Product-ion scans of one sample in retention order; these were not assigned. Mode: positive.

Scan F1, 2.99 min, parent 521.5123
| m/z (Th) | RA |
| ----- | ----- |
| 339.9366 | 11 |
| 431.9458 | 13 |
| 442.4940 | 15 |
| 451.4948 | 12 |
| 466.3193 | 15 |
| 487.8979 | 12 |
| 498.4952 | 49 |
| 498.7164 | 15 |
| 498.9923 | 23 |
| 507.4975 | 100 |
| 508.0019 | 19 |
| 512.0156 | 13 |
| 516.4863 | 17 |
| 519.0112 | 30 |

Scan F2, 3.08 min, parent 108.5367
| m/z (Th) | RA |
| ----- | ----- |
| 87.0037 | 44 |
| 95.0115 | 47 |
| 96.0084 | 100 |
| 97.0044 | 45 |
| 98.0178 | 44 |

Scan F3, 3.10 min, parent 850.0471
| m/z (Th) | RA |
| ----- | ----- |
| 331.0283 | 5 |
| 339.9414 | 4 |
| 563.9510 | 7 |
| 564.9948 | 5 |
| 626.8287 | 4 |
| 675.9858 | 10 |
| 693.9965 | 4 |
| 748.0601 | 4 |
| 764.6135 | 4 |
| 770.0497 | 4 |
| 808.0019 | 100 |
| 808.9949 | 25 |
| 809.9959 | 6 |
| 850.0531 | 45 |

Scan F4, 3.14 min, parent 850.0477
| m/z (Th) | RA |
| ----- | ----- |
| 245.9345 | 7 |
| 299.9409 | 9 |
| 320.9275 | 7 |
| 471.9740 | 7 |
| 563.9673 | 21 |
| 567.4047 | 9 |
| 583.9692 | 6 |
| 595.7726 | 7 |
| 655.9707 | 8 |
| 675.9799 | 19 |
| 808.0023 | 100 |
| 809.0029 | 14 |
| 810.0019 | 6 |
| 850.0414 | 37 |

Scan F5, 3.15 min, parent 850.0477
| m/z (Th) | RA |
| ----- | ----- |
| 224.9876 | 4 |
| 244.9191 | 4 |
| 245.9386 | 4 |
| 248.9128 | 7 |
| 376.6538 | 5 |
| 543.9554 | 5 |
| 563.9538 | 7 |
| 635.9712 | 5 |
| 675.9870 | 10 |
| 807.9979 | 100 |
| 808.9490 | 5 |
| 809.0211 | 11 |
| 809.9843 | 5 |
| 850.0502 | 47 |

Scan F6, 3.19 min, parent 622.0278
| m/z (Th) | RA |
| ----- | ----- |
| 225.9296 | 5 |
| 247.9520 | 6 |
| 275.1614 | 5 |
| 287.9527 | 5 |
| 329.9556 | 8 |
| 393.9658 | 11 |
| 398.9482 | 8 |
| 433.9883 | 6 |
| 455.9814 | 14 |
| 475.9928 | 5 |
| 486.5116 | 8 |
| 506.8986 | 7 |
| 540.0101 | 12 |
| 622.0318 | 100 |

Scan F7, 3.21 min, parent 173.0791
| m/z (Th) | RA |
| ----- | ----- |
| 106.9896 | 9 |
| 114.9681 | 9 |
| 122.0157 | 9 |
| 131.9278 | 12 |
| 132.0047 | 18 |
| 143.9934 | 7 |
| 148.9742 | 8 |
| 149.9400 | 13 |
| 150.0175 | 27 |
| 151.1040 | 9 |
| 151.9358 | 9 |
| 173.0775 | 100 |

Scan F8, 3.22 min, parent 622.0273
| m/z (Th) | RA |
| ----- | ----- |
| 247.9309 | 8 |
| 267.9476 | 11 |
| 286.9362 | 7 |
| 311.1868 | 5 |
| 311.9457 | 5 |
| 342.0399 | 5 |
| 393.9636 | 8 |
| 396.9484 | 6 |
| 408.9912 | 5 |
| 478.0070 | 8 |
| 481.8047 | 6 |
| 491.1483 | 7 |
| 540.0139 | 8 |
| 622.0286 | 100 |

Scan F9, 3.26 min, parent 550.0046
| m/z (Th) | RA |
| ----- | ----- |
| 113.9714 | 15 |
| 115.9614 | 14 |
| 202.9621 | 14 |
| 207.9627 | 16 |
| 238.9573 | 14 |
| 347.8321 | 13 |
| 390.8243 | 14 |
| 409.1500 | 18 |
| 458.9308 | 18 |
| 469.4727 | 12 |
| 525.9927 | 13 |
| 526.9956 | 100 |
| 529.5221 | 19 |
| 536.5223 | 15 |

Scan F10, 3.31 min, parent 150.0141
| m/z (Th) | RA |
| ----- | ----- |
| 84.9606 | 16 |
| 99.0045 | 8 |
| 118.9859 | 11 |
| 123.0211 | 12 |
| 123.0416 | 13 |
| 128.0024 | 11 |
| 128.0162 | 10 |
| 132.0029 | 13 |
| 142.0239 | 9 |
| 146.0290 | 11 |
| 150.0135 | 100 |

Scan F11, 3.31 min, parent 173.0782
| m/z (Th) | RA |
| ----- | ----- |
| 87.9532 | 9 |
| 96.9945 | 8 |
| 122.0210 | 13 |
| 125.9771 | 7 |
| 128.0728 | 9 |
| 146.9929 | 5 |
| 149.9279 | 15 |
| 150.0147 | 46 |
| 151.9680 | 11 |
| 155.0686 | 11 |
| 165.0652 | 8 |
| 173.0770 | 100 |

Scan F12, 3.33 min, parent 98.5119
| m/z (Th) | RA |
| ----- | ----- |
| 77.9980 | 20 |
| 86.8660 | 14 |
| 87.0048 | 15 |
| 90.9426 | 6 |
| 95.9868 | 16 |
| 96.0095 | 100 |

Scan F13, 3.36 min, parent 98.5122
| m/z (Th) | RA |
| ----- | ----- |
| 86.0075 | 29 |
| 87.0035 | 100 |
| 95.0070 | 19 |
| 96.0090 | 10 |

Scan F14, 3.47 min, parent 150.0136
| m/z (Th) | RA |
| ----- | ----- |
| 84.9575 | 15 |
| 102.9677 | 4 |
| 122.0163 | 4 |
| 130.0220 | 9 |
| 132.0028 | 21 |
| 140.0620 | 12 |
| 144.9959 | 7 |
| 146.0296 | 22 |
| 146.9850 | 13 |
| 150.0125 | 100 |

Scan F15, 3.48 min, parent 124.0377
| m/z (Th) | RA |
| ----- | ----- |
| 78.0333 | 8 |
| 84.9596 | 11 |
| 102.9701 | 10 |
| 124.0382 | 100 |

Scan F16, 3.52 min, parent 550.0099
| m/z (Th) | RA |
| ----- | ----- |
| 87.9762 | 12 |
| 133.9728 | 19 |
| 266.3201 | 19 |
| 375.9381 | 13 |
| 425.9965 | 14 |
| 506.8441 | 12 |
| 507.5150 | 13 |
| 510.9565 | 14 |
| 526.5078 | 14 |
| 526.9957 | 100 |
| 527.5016 | 17 |
| 533.5228 | 15 |
| 537.0049 | 26 |
| 538.5065 | 18 |

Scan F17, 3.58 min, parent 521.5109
| m/z (Th) | RA |
| ----- | ----- |
| 175.9882 | 11 |
| 221.1137 | 15 |
| 222.0777 | 12 |
| 296.8019 | 10 |
| 337.9225 | 10 |
| 386.9208 | 16 |
| 389.1199 | 10 |
| 432.3685 | 10 |
| 451.4891 | 16 |
| 453.9534 | 15 |
| 498.4913 | 40 |
| 498.9967 | 23 |
| 507.4985 | 100 |
| 509.9984 | 27 |

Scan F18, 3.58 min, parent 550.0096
| m/z (Th) | RA |
| ----- | ----- |
| 134.9926 | 8 |
| 239.9612 | 8 |
| 353.0544 | 7 |
| 378.9147 | 7 |
| 410.9065 | 7 |
| 442.4995 | 9 |
| 457.3878 | 9 |
| 519.4872 | 11 |
| 526.0145 | 8 |
| 526.3817 | 9 |
| 526.4993 | 17 |
| 526.9938 | 100 |
| 527.5168 | 9 |
| 536.9944 | 19 |

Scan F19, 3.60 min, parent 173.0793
| m/z (Th) | RA |
| ----- | ----- |
| 84.9546 | 11 |
| 90.9029 | 18 |
| 125.9808 | 15 |
| 130.0085 | 17 |
| 132.0093 | 8 |
| 132.9355 | 9 |
| 143.9962 | 5 |
| 149.0037 | 17 |
| 149.0389 | 14 |
| 149.9212 | 8 |
| 149.9617 | 9 |
| 150.0152 | 67 |
| 173.0792 | 100 |

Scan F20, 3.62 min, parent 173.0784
| m/z (Th) | RA |
| ----- | ----- |
| 100.0454 | 9 |
| 122.0160 | 9 |
| 125.9872 | 17 |
| 132.0020 | 10 |
| 134.1698 | 18 |
| 149.9888 | 13 |
| 150.0162 | 51 |
| 151.9418 | 12 |
| 155.9786 | 11 |
| 161.9692 | 15 |
| 163.0402 | 13 |
| 167.9514 | 17 |
| 168.0256 | 12 |
| 173.0770 | 100 |

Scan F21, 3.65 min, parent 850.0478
| m/z (Th) | RA |
| ----- | ----- |
| 83.0868 | 4 |
| 235.0372 | 3 |
| 331.3999 | 4 |
| 478.9182 | 3 |
| 635.9642 | 3 |
| 655.9724 | 6 |
| 675.9827 | 16 |
| 695.9744 | 4 |
| 696.0139 | 3 |
| 768.8694 | 3 |
| 808.0013 | 100 |
| 809.0216 | 13 |
| 809.9932 | 4 |
| 850.0490 | 31 |

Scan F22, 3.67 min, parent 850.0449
| m/z (Th) | RA |
| ----- | ----- |
| 146.0068 | 5 |
| 245.9320 | 13 |
| 299.9223 | 5 |
| 340.9492 | 7 |
| 369.9414 | 6 |
| 431.8240 | 6 |
| 554.0107 | 5 |
| 563.9633 | 10 |
| 655.9846 | 8 |
| 675.8157 | 5 |
| 675.9655 | 17 |
| 808.0033 | 100 |
| 808.9926 | 33 |
| 850.0429 | 37 |

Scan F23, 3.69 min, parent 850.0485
| m/z (Th) | RA |
| ----- | ----- |
| 245.9381 | 5 |
| 299.9254 | 6 |
| 319.9259 | 6 |
| 359.9467 | 8 |
| 563.9645 | 13 |
| 635.9694 | 8 |
| 665.4302 | 7 |
| 675.9645 | 12 |
| 693.7869 | 5 |
| 807.8896 | 6 |
| 808.0034 | 100 |
| 809.0029 | 34 |
| 810.0052 | 5 |
| 850.0579 | 44 |

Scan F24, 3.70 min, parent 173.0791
| m/z (Th) | RA |
| ----- | ----- |
| 84.9594 | 12 |
| 98.9873 | 9 |
| 108.9872 | 10 |
| 122.0186 | 21 |
| 131.9957 | 8 |
| 143.9730 | 11 |
| 149.9420 | 14 |
| 150.0112 | 20 |
| 162.0011 | 22 |
| 164.0081 | 9 |
| 165.0031 | 14 |
| 173.0798 | 100 |

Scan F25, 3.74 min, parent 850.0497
| m/z (Th) | RA |
| ----- | ----- |
| 245.9312 | 4 |
| 248.9155 | 5 |
| 264.8856 | 4 |
| 319.9403 | 3 |
| 521.9707 | 4 |
| 523.9586 | 5 |
| 647.9396 | 4 |
| 674.3593 | 3 |
| 675.9760 | 9 |
| 806.8126 | 3 |
| 808.0034 | 100 |
| 808.9940 | 19 |
| 810.0123 | 4 |
| 850.0386 | 42 |

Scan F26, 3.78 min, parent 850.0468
| m/z (Th) | RA |
| ----- | ----- |
| 266.9311 | 8 |
| 340.9400 | 7 |
| 418.9973 | 6 |
| 451.9503 | 7 |
| 563.9689 | 7 |
| 583.9678 | 6 |
| 675.9745 | 9 |
| 693.9978 | 10 |
| 695.9968 | 7 |
| 807.8936 | 9 |
| 807.9985 | 100 |
| 809.0147 | 27 |
| 810.0178 | 9 |
| 850.0472 | 40 |

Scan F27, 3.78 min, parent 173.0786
| m/z (Th) | RA |
| ----- | ----- |
| 84.9592 | 12 |
| 125.9874 | 6 |
| 131.0101 | 5 |
| 131.9291 | 9 |
| 132.0056 | 50 |
| 149.9393 | 13 |
| 150.0141 | 58 |
| 151.9726 | 8 |
| 162.0052 | 17 |
| 173.0793 | 100 |

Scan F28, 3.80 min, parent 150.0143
| m/z (Th) | RA |
| ----- | ----- |
| 104.0056 | 5 |
| 105.0336 | 17 |
| 115.0353 | 21 |
| 122.0162 | 17 |
| 128.0177 | 11 |
| 132.0056 | 33 |
| 132.0962 | 11 |
| 150.0109 | 100 |

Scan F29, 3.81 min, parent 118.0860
| m/z (Th) | RA |
| ----- | ----- |
| 106.9519 | 5 |
| 118.0854 | 100 |

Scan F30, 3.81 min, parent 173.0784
| m/z (Th) | RA |
| ----- | ----- |
| 84.9584 | 12 |
| 90.9006 | 6 |
| 112.9767 | 11 |
| 125.9858 | 10 |
| 131.9283 | 13 |
| 131.9668 | 6 |
| 132.8908 | 5 |
| 149.9752 | 10 |
| 150.0136 | 100 |
| 151.9327 | 15 |
| 155.1097 | 8 |
| 155.9701 | 8 |
| 168.9839 | 7 |
| 173.0795 | 88 |

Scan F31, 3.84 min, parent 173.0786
| m/z (Th) | RA |
| ----- | ----- |
| 76.0420 | 12 |
| 84.9604 | 14 |
| 95.0860 | 7 |
| 99.0846 | 12 |
| 102.9598 | 7 |
| 112.1087 | 8 |
| 131.9283 | 7 |
| 132.0040 | 12 |
| 149.9396 | 13 |
| 150.0135 | 100 |
| 154.0939 | 8 |
| 155.9742 | 10 |
| 162.0050 | 7 |
| 173.0789 | 68 |

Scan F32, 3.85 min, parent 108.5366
| m/z (Th) | RA |
| ----- | ----- |
| 77.9995 | 82 |
| 86.0062 | 31 |
| 87.0031 | 64 |
| 95.0096 | 100 |

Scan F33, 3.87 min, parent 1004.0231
| m/z (Th) | RA |
| ----- | ----- |
| 83.0219 | 12 |
| 264.9484 | 5 |
| 325.2151 | 5 |
| 370.8542 | 5 |
| 462.5039 | 5 |
| 546.8962 | 6 |
| 566.7535 | 5 |
| 594.9052 | 6 |
| 677.1494 | 7 |
| 711.9441 | 5 |
| 855.1146 | 5 |
| 943.8480 | 10 |
| 943.9933 | 100 |
| 944.9873 | 20 |

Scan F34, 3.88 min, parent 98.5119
| m/z (Th) | RA |
| ----- | ----- |
| 77.9998 | 51 |
| 87.0014 | 100 |
| 88.0233 | 46 |
| 88.9524 | 39 |
| 96.0097 | 91 |

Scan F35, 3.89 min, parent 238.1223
| m/z (Th) | RA |
| ----- | ----- |
| 164.9830 | 10 |
| 175.1027 | 12 |
| 180.0019 | 19 |
| 194.0971 | 61 |
| 195.0192 | 12 |
| 195.9488 | 16 |
| 198.9909 | 8 |
| 209.9232 | 10 |
| 211.0110 | 15 |
| 228.0162 | 9 |
| 228.9273 | 9 |
| 231.9285 | 8 |
| 238.1250 | 100 |

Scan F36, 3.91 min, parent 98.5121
| m/z (Th) | RA |
| ----- | ----- |
| 86.0199 | 27 |
| 87.0051 | 74 |
| 95.0116 | 20 |
| 96.0106 | 100 |

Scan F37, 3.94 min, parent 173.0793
| m/z (Th) | RA |
| ----- | ----- |
| 84.9598 | 9 |
| 110.0115 | 9 |
| 116.0146 | 8 |
| 122.0023 | 6 |
| 122.0196 | 7 |
| 132.0014 | 14 |
| 148.0308 | 9 |
| 150.0129 | 42 |
| 160.9959 | 10 |
| 162.0064 | 20 |
| 162.9911 | 7 |
| 173.0779 | 100 |

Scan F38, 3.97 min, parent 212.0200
| m/z (Th) | RA |
| ----- | ----- |
| 74.9338 | 37 |
| 108.0439 | 75 |
| 125.9846 | 30 |
| 143.9973 | 39 |
| 156.0128 | 100 |
| 164.9426 | 34 |
| 169.1300 | 35 |
| 189.0049 | 46 |
| 193.0727 | 30 |
| 198.0119 | 54 |
| 200.1938 | 48 |
| 201.9494 | 65 |
| 203.9841 | 63 |
| 204.9051 | 34 |

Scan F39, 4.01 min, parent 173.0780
| m/z (Th) | RA |
| ----- | ----- |
| 88.0154 | 5 |
| 90.9056 | 9 |
| 102.9701 | 8 |
| 130.0385 | 6 |
| 131.0381 | 8 |
| 132.0022 | 12 |
| 144.9981 | 8 |
| 149.0304 | 8 |
| 149.0638 | 7 |
| 149.9424 | 8 |
| 150.0159 | 55 |
| 165.0086 | 6 |
| 168.0246 | 6 |
| 173.0779 | 100 |

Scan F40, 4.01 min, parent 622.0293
| m/z (Th) | RA |
| ----- | ----- |
| 166.0105 | 6 |
| 172.9408 | 7 |
| 252.9305 | 6 |
| 290.1177 | 8 |
| 329.9876 | 7 |
| 337.1052 | 6 |
| 372.9168 | 6 |
| 379.0006 | 9 |
| 435.2033 | 10 |
| 464.1062 | 6 |
| 500.9701 | 6 |
| 540.0119 | 11 |
| 600.4846 | 6 |
| 622.0249 | 100 |

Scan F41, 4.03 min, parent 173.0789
| m/z (Th) | RA |
| ----- | ----- |
| 84.0638 | 14 |
| 84.9589 | 10 |
| 104.0101 | 10 |
| 126.9249 | 7 |
| 131.9300 | 21 |
| 131.9995 | 4 |
| 144.0021 | 17 |
| 149.9367 | 8 |
| 150.0127 | 90 |
| 155.0120 | 6 |
| 160.0933 | 14 |
| 161.0285 | 5 |
| 173.0789 | 100 |

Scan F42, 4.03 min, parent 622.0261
| m/z (Th) | RA |
| ----- | ----- |
| 123.9931 | 4 |
| 203.9955 | 4 |
| 212.9126 | 6 |
| 225.9296 | 6 |
| 245.9387 | 8 |
| 248.9114 | 5 |
| 269.9077 | 4 |
| 289.9489 | 6 |
| 306.9996 | 4 |
| 351.9602 | 7 |
| 391.9666 | 5 |
| 393.9758 | 6 |
| 540.0035 | 13 |
| 622.0294 | 100 |

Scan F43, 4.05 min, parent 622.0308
| m/z (Th) | RA |
| ----- | ----- |
| 206.9735 | 6 |
| 269.9464 | 7 |
| 274.9202 | 5 |
| 282.9184 | 5 |
| 311.9476 | 7 |
| 329.9657 | 5 |
| 331.9579 | 7 |
| 372.9516 | 5 |
| 455.9912 | 12 |
| 477.9863 | 7 |
| 539.9987 | 16 |
| 544.8329 | 5 |
| 619.8500 | 6 |
| 622.0258 | 100 |

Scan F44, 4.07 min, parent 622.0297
| m/z (Th) | RA |
| ----- | ----- |
| 247.9271 | 10 |
| 288.9398 | 8 |
| 311.9453 | 8 |
| 331.9454 | 12 |
| 350.9597 | 10 |
| 351.9673 | 12 |
| 461.9362 | 9 |
| 497.8901 | 8 |
| 498.9731 | 12 |
| 514.3823 | 11 |
| 540.0237 | 9 |
| 548.3411 | 8 |
| 605.4803 | 8 |
| 622.0249 | 100 |

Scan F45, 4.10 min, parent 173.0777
| m/z (Th) | RA |
| ----- | ----- |
| 84.9566 | 10 |
| 111.0783 | 13 |
| 125.8863 | 10 |
| 131.9256 | 8 |
| 132.0070 | 10 |
| 149.9392 | 8 |
| 149.9592 | 12 |
| 150.0134 | 100 |
| 152.9491 | 7 |
| 155.9711 | 8 |
| 167.9456 | 8 |
| 168.0326 | 14 |
| 173.0767 | 43 |

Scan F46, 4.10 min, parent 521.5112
| m/z (Th) | RA |
| ----- | ----- |
| 249.8929 | 10 |
| 304.8410 | 8 |
| 307.8997 | 9 |
| 358.9883 | 10 |
| 395.4626 | 8 |
| 404.4918 | 12 |
| 491.1867 | 11 |
| 492.7859 | 11 |
| 498.4943 | 37 |
| 507.4507 | 10 |
| 507.5003 | 100 |
| 507.9942 | 10 |
| 510.4957 | 10 |
| 519.4901 | 13 |

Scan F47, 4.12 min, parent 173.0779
| m/z (Th) | RA |
| ----- | ----- |
| 97.0662 | 12 |
| 122.0044 | 9 |
| 132.0000 | 16 |
| 135.0112 | 10 |
| 145.0392 | 8 |
| 149.9332 | 14 |
| 149.9868 | 8 |
| 150.0117 | 54 |
| 155.9472 | 6 |
| 162.0683 | 16 |
| 167.9524 | 21 |
| 173.0768 | 100 |

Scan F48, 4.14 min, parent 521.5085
| m/z (Th) | RA |
| ----- | ----- |
| 214.0011 | 11 |
| 306.8773 | 11 |
| 395.4882 | 18 |
| 421.4082 | 11 |
| 444.9534 | 13 |
| 448.9304 | 14 |
| 453.9413 | 13 |
| 489.4816 | 25 |
| 498.4939 | 100 |
| 504.8693 | 13 |
| 507.4597 | 19 |
| 507.5045 | 53 |
| 507.9991 | 19 |
| 510.0089 | 23 |

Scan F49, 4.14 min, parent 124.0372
| m/z (Th) | RA |
| ----- | ----- |
| 79.0563 | 8 |
| 84.9576 | 8 |
| 102.9700 | 7 |
| 113.9476 | 8 |
| 121.0329 | 11 |
| 124.0386 | 100 |

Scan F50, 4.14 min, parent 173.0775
| m/z (Th) | RA |
| ----- | ----- |
| 122.0198 | 10 |
| 126.9978 | 10 |
| 130.9556 | 10 |
| 132.0029 | 31 |
| 143.9907 | 12 |
| 144.9397 | 10 |
| 149.0223 | 10 |
| 150.0135 | 100 |
| 153.9574 | 10 |
| 161.0547 | 13 |
| 162.0104 | 14 |
| 167.9540 | 16 |
| 168.9995 | 10 |
| 173.0800 | 75 |

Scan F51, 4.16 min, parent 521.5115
| m/z (Th) | RA |
| ----- | ----- |
| 247.9326 | 13 |
| 249.9242 | 18 |
| 271.9441 | 16 |
| 297.9194 | 12 |
| 318.9325 | 14 |
| 395.8370 | 12 |
| 451.4818 | 14 |
| 454.7722 | 18 |
| 498.4904 | 48 |
| 501.4705 | 15 |
| 507.5026 | 100 |
| 507.9918 | 13 |
| 519.0062 | 18 |
| 519.5069 | 13 |

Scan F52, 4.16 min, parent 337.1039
| m/z (Th) | RA |
| ----- | ----- |
| 82.0284 | 12 |
| 164.9823 | 13 |
| 170.0181 | 14 |
| 175.0298 | 14 |
| 177.9809 | 13 |
| 203.0336 | 12 |
| 237.0968 | 15 |
| 249.1005 | 24 |
| 295.0842 | 13 |
| 298.0267 | 14 |
| 309.7057 | 12 |
| 313.9449 | 15 |
| 335.1230 | 13 |
| 337.1009 | 100 |

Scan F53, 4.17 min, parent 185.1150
| m/z (Th) | RA |
| ----- | ----- |
| 75.0273 | 10 |
| 81.0703 | 10 |
| 116.9430 | 16 |
| 133.9824 | 11 |
| 135.9494 | 11 |
| 159.9733 | 13 |
| 160.9668 | 10 |
| 161.9921 | 9 |
| 163.0586 | 9 |
| 163.1047 | 9 |
| 163.9384 | 10 |
| 178.9998 | 14 |
| 181.0095 | 12 |
| 185.1155 | 100 |

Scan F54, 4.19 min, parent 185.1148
| m/z (Th) | RA |
| ----- | ----- |
| 84.9636 | 9 |
| 114.9292 | 5 |
| 114.9741 | 7 |
| 130.0648 | 6 |
| 140.9552 | 6 |
| 159.9704 | 13 |
| 162.0097 | 5 |
| 163.0030 | 6 |
| 174.9445 | 5 |
| 175.0320 | 9 |
| 179.9977 | 6 |
| 181.1250 | 14 |
| 181.9451 | 5 |
| 185.1133 | 100 |

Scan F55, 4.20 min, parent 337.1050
| m/z (Th) | RA |
| ----- | ----- |
| 127.1445 | 10 |
| 150.9020 | 6 |
| 167.0231 | 6 |
| 200.1013 | 12 |
| 201.0033 | 9 |
| 202.8714 | 12 |
| 208.9052 | 9 |
| 221.9160 | 7 |
| 228.9090 | 8 |
| 294.9179 | 14 |
| 314.9339 | 7 |
| 319.9845 | 12 |
| 332.9138 | 10 |
| 337.1031 | 100 |

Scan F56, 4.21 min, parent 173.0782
| m/z (Th) | RA |
| ----- | ----- |
| 84.9555 | 9 |
| 99.0051 | 9 |
| 104.0059 | 6 |
| 131.0491 | 6 |
| 132.0029 | 12 |
| 133.0003 | 8 |
| 142.9802 | 8 |
| 144.9635 | 9 |
| 149.9404 | 6 |
| 150.0149 | 63 |
| 151.0096 | 5 |
| 154.0979 | 6 |
| 155.1097 | 10 |
| 173.0768 | 100 |

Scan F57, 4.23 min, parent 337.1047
| m/z (Th) | RA |
| ----- | ----- |
| 147.0923 | 9 |
| 158.9662 | 8 |
| 185.0166 | 11 |
| 193.0815 | 8 |
| 238.8850 | 9 |
| 265.0733 | 10 |
| 281.2105 | 8 |
| 294.8254 | 9 |
| 296.8779 | 8 |
| 300.9604 | 14 |
| 308.9448 | 10 |
| 319.2383 | 9 |
| 335.2039 | 11 |
| 337.1028 | 100 |

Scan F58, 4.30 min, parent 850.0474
| m/z (Th) | RA |
| ----- | ----- |
| 175.9824 | 5 |
| 242.1450 | 5 |
| 452.9375 | 4 |
| 471.9594 | 5 |
| 501.9420 | 4 |
| 543.9575 | 4 |
| 583.9654 | 4 |
| 655.9866 | 4 |
| 675.9763 | 5 |
| 693.9781 | 7 |
| 808.0026 | 100 |
| 808.9986 | 11 |
| 810.0195 | 4 |
| 850.0495 | 24 |

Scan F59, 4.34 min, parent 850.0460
| m/z (Th) | RA |
| ----- | ----- |
| 133.0639 | 5 |
| 183.9432 | 5 |
| 338.0363 | 6 |
| 411.9365 | 6 |
| 431.9473 | 6 |
| 563.9763 | 8 |
| 604.9979 | 6 |
| 655.9670 | 11 |
| 675.9807 | 21 |
| 807.9038 | 9 |
| 808.0000 | 100 |
| 809.0018 | 22 |
| 810.0035 | 7 |
| 850.0464 | 45 |

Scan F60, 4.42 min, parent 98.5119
| m/z (Th) | RA |
| ----- | ----- |
| 86.0084 | 18 |
| 87.0024 | 56 |
| 96.0077 | 100 |
| 97.0103 | 20 |

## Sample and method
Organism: Mus musculus
MS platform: maXis
Treatment: saline, no Streptococcus
Material: urine
Dataset: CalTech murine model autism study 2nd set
